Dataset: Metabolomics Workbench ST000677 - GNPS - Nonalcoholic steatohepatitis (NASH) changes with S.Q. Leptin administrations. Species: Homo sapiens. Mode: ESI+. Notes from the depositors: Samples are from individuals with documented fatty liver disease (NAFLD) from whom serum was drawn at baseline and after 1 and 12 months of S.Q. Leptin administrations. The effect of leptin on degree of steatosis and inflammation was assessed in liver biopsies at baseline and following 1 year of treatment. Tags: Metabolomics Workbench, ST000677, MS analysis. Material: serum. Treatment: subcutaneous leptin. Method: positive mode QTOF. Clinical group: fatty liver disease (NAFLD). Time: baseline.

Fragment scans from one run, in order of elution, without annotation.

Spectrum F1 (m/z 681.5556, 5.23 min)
(453.121; 1), (468.472; 1), (474.465; 1), (492.482; 1), (498.488; 8), (509.190; 2),
(621.309; 13), (622.313; 1), (622.478; 24), (664.473; 1), (681.551; 100)

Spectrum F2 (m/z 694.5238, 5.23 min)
(280.264; 2), (416.276; 1), (448.789; 2), (474.462; 3), (474.484; 1), (492.478; 7),
(579.532; 43), (664.971; 2), (665.005; 3), (694.517; 100)

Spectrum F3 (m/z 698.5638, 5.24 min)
(514.460; 12), (515.462; 53), (638.447; 14), (639.455; 100)

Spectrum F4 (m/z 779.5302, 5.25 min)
(184.073; 3), (514.461; 9), (638.452; 20), (697.524; 73), (719.274; 4), (779.531; 100)

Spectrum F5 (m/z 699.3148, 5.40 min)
(119.084; 17), (120.090; 6), (184.073; 12), (421.348; 5), (515.474; 6), (516.465; 12),
(516.488; 5), (601.518; 4), (638.478; 12), (639.159; 12), (639.481; 4), (640.463; 51),
(653.465; 7), (654.450; 100)

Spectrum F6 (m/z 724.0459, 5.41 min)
(540.475; 79), (541.477; 27), (664.469; 100), (665.470; 44), (724.042; 11)

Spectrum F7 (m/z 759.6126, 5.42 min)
(184.073; 26), (701.561; 100)

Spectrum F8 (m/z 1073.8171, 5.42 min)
(540.469; 4), (664.450; 5), (664.481; 9), (723.544; 100), (725.583; 3), (1073.825; 86)

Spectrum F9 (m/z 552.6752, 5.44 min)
(59.062; 15), (88.115; 2), (279.238; 3), (471.450; 4), (476.230; 6), (481.433; 3),
(494.241; 11), (499.443; 4), (499.462; 9), (517.449; 5), (517.479; 10), (534.486; 6),
(535.466; 10), (552.677; 100)

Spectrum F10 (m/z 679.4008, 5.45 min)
(59.062; 29), (184.073; 100), (185.076; 24), (186.075; 4), (621.350; 11)

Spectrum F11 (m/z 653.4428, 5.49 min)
(59.063; 5), (119.083; 9), (119.090; 7), (133.066; 1), (135.084; 1), (301.137; 5),
(301.153; 3), (413.261; 3), (506.447; 2), (533.363; 2), (592.211; 2), (618.544; 2),
(636.439; 1), (653.446; 100)

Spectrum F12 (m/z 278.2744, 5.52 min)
(98.974; 31), (121.028; 3), (149.023; 100), (158.012; 54), (195.918; 4), (205.078; 6),
(205.087; 8), (205.099; 12), (218.028; 6), (243.110; 8), (243.136; 8), (261.135; 13),
(261.171; 15), (261.243; 8)
